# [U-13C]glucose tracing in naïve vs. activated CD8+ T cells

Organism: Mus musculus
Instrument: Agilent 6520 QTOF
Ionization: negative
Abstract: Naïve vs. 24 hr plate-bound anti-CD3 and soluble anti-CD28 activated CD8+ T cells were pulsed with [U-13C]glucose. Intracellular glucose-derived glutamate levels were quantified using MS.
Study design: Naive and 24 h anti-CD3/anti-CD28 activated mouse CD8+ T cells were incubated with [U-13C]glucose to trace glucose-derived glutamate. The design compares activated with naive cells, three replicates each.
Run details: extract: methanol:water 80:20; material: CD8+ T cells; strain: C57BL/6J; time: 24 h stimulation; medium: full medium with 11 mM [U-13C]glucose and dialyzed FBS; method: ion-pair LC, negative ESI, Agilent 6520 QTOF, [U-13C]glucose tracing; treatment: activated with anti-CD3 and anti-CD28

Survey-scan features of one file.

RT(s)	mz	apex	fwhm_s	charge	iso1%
401	318.091	7.7e3	2	-	-
401	320.098	6.3e3	2	-	-
402	146.046	4.9e5	4	1	11
402	148.053	2.2e5	4	-	-
402	150.059	9.4e4	4	-	-
402	149.056	8.3e4	4	-	-
402	151.062	4.4e4	4	-	-
402	128.035	1.6e4	4	1	13
402	130.048	1.5e4	5	-	-
402	328.058	1.3e4	2	1	23
402	102.056	1.1e4	4	-	-
402	330.064	7.8e3	2	-	-
403	659.130	8.9e3	3	1	51
403	657.125	6.1e3	3	1	45
403	641.160	1.1e4	3	1	54
403	637.148	2.6e4	3	1	50
403	635.142	2.0e4	3	1	38
403	313.097	1.5e4	3	1	15
403	306.077	9.2e5	3	1	20
403	308.083	5.9e5	3	1	34
403	310.090	2.4e5	3	-	-
403	311.093	9.6e4	3	-	-
403	312.095	4.0e4	3	-	-
405	244.022	2.7e4	2	1	11
405	246.029	1.1e4	2	-	-
405	404.053	5.0e3	2	1	17
405	426.035	2.0e4	2	1	20
405	428.041	1.3e4	2	1	31
405	430.048	5.2e3	2	-	-
405	176.935	1.1e4	6	-	-
405	194.946	1.9e4	6	-	-
405	191.019	1.1e4	13	-	-
405	266.004	7.8e3	3	1	15
406	193.026	3.4e4	9	1	23
406	195.032	1.9e4	9	-	-
406	196.036	1.1e4	8	-	-
406	336.887	5.2e3	7	-	-
406	216.028	9.3e3	3	-	-
406	238.014	7.7e3	2	-	-
406	236.023	5.7e3	3	-	-
407	118.051	2.9e4	3	-	-
408	227.971	5.0e3	2	-	-
409	96.969	6.5e4	6	-	-
409	108.012	1.1e4	2	-	-
409	216.928	1.0e4	6	-	-
409	112.986	2.1e5	7	-	-
409	68.996	4.8e4	7	1	2
409	314.905	8.6e3	6	-	-
409	78.959	1.2e4	6	-	-
409	955.972	5.2e3	6	1	24
409	164.957	5.0e3	5	-	-
411	251.989	1.2e4	7	1	20
412	253.995	6.7e3	6	-	-
412	290.060	1.8e4	4	-	-
413	289.056	2.2e4	4	-	-
413	288.053	7.4e3	4	-	-
413	117.013	5.0e3	3	-	-
413	291.063	1.5e4	4	-	-
413	115.004	9.6e3	4	-	-
413	292.067	9.2e3	4	-	-
413	132.030	6.5e5	4	-	-
413	134.037	3.4e5	4	-	-
413	135.040	2.5e5	3	-	-
413	133.034	1.2e5	4	-	-
413	136.044	1.1e5	3	1	3
413	287.050	2.0e4	4	-	-
413	90.047	6.1e3	3	-	-
413	293.069	5.8e3	4	-	-
413	88.040	1.3e4	4	-	-
414	232.013	6.0e3	5	-	-
414	230.007	1.0e4	6	1	21
415	172.000	8.1e3	3	-	-
416	194.946	8.4e3	3	-	-
416	78.959	6.9e3	3	-	-
416	189.051	1.1e4	1	1	18
416	112.986	1.9e5	3	1	2
416	68.996	4.3e4	3	-	-
416	96.969	3.8e4	3	-	-
417	357.050	9.6e3	1	-	-
417	578.197	6.1e3	2	1	51
418	574.186	1.8e4	2	1	30
418	475.192	3.6e5	8	1	21
419	237.092	1.4e6	7	1	10
419	145.062	1.5e5	4	1	6
419	127.051	5.7e3	4	-	-
420	243.040	5.8e3	3	-	-
422	410.100	1.7e4	6	-	-
423	104.035	1.1e4	3	-	-
424	412.115	3.4e4	3	1	12
424	409.104	1.1e4	3	-	-
424	251.063	2.0e4	4	-	-
425	497.173	7.7e4	10	1	20
425	245.043	8.3e3	4	1	10
425	174.016	7.1e3	6	1	7
425	335.069	9.4e4	11	1	11
425	757.252	9.9e3	7	1	31
426	305.079	6.9e3	3	-	-
427	617.124	5.5e3	2	1	23
427	357.044	2.1e4	2	1	12
427	96.965	4.2e4	4	-	-
428	131.046	1.9e5	3	-	-
428	113.032	3.3e4	1	-	-
428	229.024	1.6e4	2	-	-
428	114.020	8.7e3	2	-	-
429	285.081	1.5e4	2	1	15
429	132.044	1.2e4	2	-	-
429	251.001	8.2e3	2	-	-
429	497.202	1.6e4	2	-	-
429	388.149	5.9e4	2	1	15
429	391.158	3.1e4	2	1	14
429	494.194	3.0e4	3	1	20
431	302.101	2.3e5	3	1	10
431	305.111	1.2e5	3	1	8
431	242.080	3.5e4	3	1	9
431	819.315	9.1e3	2	1	27
431	816.305	5.6e3	2	1	36
431	871.283	5.0e3	3	1	30
431	357.079	2.3e4	4	-	-
431	245.089	1.7e4	3	1	7
431	295.081	1.1e4	4	1	9
431	354.070	4.6e4	4	1	10
431	370.088	8.9e3	3	1	13
431	292.072	2.1e4	3	1	10
432	345.079	7.8e3	4	1	16
434	78.959	6.0e3	7	-	-
434	301.053	6.9e3	3	-	-
435	154.027	1.0e4	4	1	7
437	274.104	8.9e3	3	1	18
438	312.024	5.3e3	3	-	-
439	292.080	1.6e4	4	1	5
439	397.115	2.3e4	3	1	12
440	214.049	1.6e5	3	1	7
440	217.059	7.8e4	3	-	-
440	400.124	1.2e4	3	1	12
440	169.046	5.2e3	6	-	-
440	777.263	1.7e4	4	1	26
441	228.065	2.8e5	7	1	7
441	594.196	2.3e4	4	1	20
441	168.043	9.8e4	7	-	-
441	829.230	7.7e3	5	-	-
441	296.052	5.5e3	7	1	13
442	646.166	8.4e3	6	1	21
442	218.036	1.8e4	9	-	-
442	220.033	6.0e3	9	-	-
443	280.033	3.7e4	10	-	-
443	955.972	7.0e3	15	-	-
447	353.060	6.2e3	6	-	-
447	352.056	1.2e4	6	-	-
449	191.019	7.9e3	6	-	-
449	234.029	5.5e3	5	-	-
449	323.078	1.5e4	5	-	-
449	132.030	1.5e4	4	-	-
449	359.119	7.3e3	2	1	16
449	306.075	5.9e3	4	1	29
449	225.062	2.8e5	4	1	8
449	215.033	1.1e5	3	1	7
449	237.091	2.8e4	3	1	13
449	179.055	2.6e4	4	1	8
449	277.033	2.0e4	4	-	-
449	231.081	9.6e3	4	-	-
449	367.105	6.6e3	3	1	17
449	135.040	5.4e3	4	-	-
450	140.011	1.0e5	5	1	4
450	320.075	3.2e4	3	1	13
450	193.026	1.9e4	6	-	-
450	195.033	1.0e4	6	-	-
450	239.034	7.3e3	4	-	-
450	134.036	7.2e3	4	-	-
450	280.056	1.8e4	7	-	-
450	196.036	6.2e3	6	-	-
450	281.031	1.8e4	4	-	-
450	78.959	9.5e3	10	-	-
451	237.988	1.1e4	6	-	-
451	259.966	5.2e3	8	-	-
458	389.125	5.8e3	7	-	-
458	451.121	9.1e3	6	-	-
459	308.076	1.2e4	6	-	-
463	354.081	5.7e3	4	1	24
463	449.045	5.6e3	4	-	-
463	351.073	4.4e4	4	-	-
463	352.075	2.3e4	4	-	-
463	353.079	1.2e4	5	-	-
463	346.055	6.2e3	4	1	17
468	265.042	1.7e4	14	-	-
471	173.104	1.3e5	5	1	8
471	369.197	1.4e4	4	1	17
471	347.216	8.7e3	4	1	21
471	383.192	8.2e3	4	1	16
471	619.299	6.8e3	4	1	27
471	521.327	5.1e3	3	1	29
471	248.960	1.6e4	5	-	-
471	131.082	6.8e3	4	-	-
471	401.090	1.1e4	5	1	14
471	241.091	8.8e3	6	-	-
471	293.059	5.7e3	6	-	-
471	271.080	9.7e3	5	1	11
471	209.080	6.8e3	5	1	10
471	287.097	5.6e3	5	-	-
476	154.062	5.0e4	3	1	8
476	268.054	6.1e3	3	1	14
477	145.097	8.7e3	3	1	11
480	296.056	8.3e3	10	-	-
490	637.140	6.4e3	5	-	-
490	633.126	5.9e3	5	-	-
491	613.151	1.5e5	3	1	50
491	611.145	1.1e5	3	1	38
491	617.163	5.7e4	3	1	58
492	193.026	6.7e3	7	-	-
492	635.133	8.3e3	5	1	48
493	645.187	6.7e3	3	1	46
494	427.086	5.0e3	3	1	39
494	425.080	7.7e3	3	-	-
494	336.070	1.1e5	3	1	8
494	333.059	2.3e4	3	1	13
497	347.104	5.5e3	3	-	-
502	452.076	8.7e3	4	1	46
502	450.069	1.9e4	4	1	42
503	445.053	1.4e4	4	1	17
505	545.070	7.7e3	3	1	23
505	550.087	5.4e4	3	1	52
505	549.083	6.1e3	3	-	-
506	102.938	6.6e3	3	-	-
506	192.929	5.8e3	2	-	-
506	340.858	5.1e3	2	-	-
507	190.928	8.4e3	3	1	8
507	306.909	8.6e3	3	1	20
508	304.909	1.0e4	3	1	23
510	272.959	5.3e4	11	-	-
510	160.976	9.1e3	16	-	-
510	274.958	1.7e4	10	-	-
510	340.946	6.8e3	12	-	-
510	158.978	5.8e4	15	-	-
510	262.930	7.4e3	11	-	-
511	273.960	1.6e4	11	-	-
511	386.939	1.4e4	10	-	-
511	388.938	8.1e3	9	1	31
511	500.920	5.8e3	9	-	-
511	159.979	9.8e3	15	-	-
512	387.941	6.7e3	10	-	-
512	114.989	1.0e4	15	-	-
513	955.972	7.3e3	16	-	-
514	226.966	5.4e3	17	-	-
527	619.117	1.2e4	20	-	-
528	190.928	9.5e3	17	-	-
528	146.938	8.5e3	19	-	-
535	576.084	1.6e4	11	1	40
536	578.090	7.0e3	11	1	47
536	963.413	5.0e3	4	-	-
540	304.913	1.1e4	7	-	-
541	174.956	3.6e4	10	1	4
632	248.960	8.0e3	35	1	7
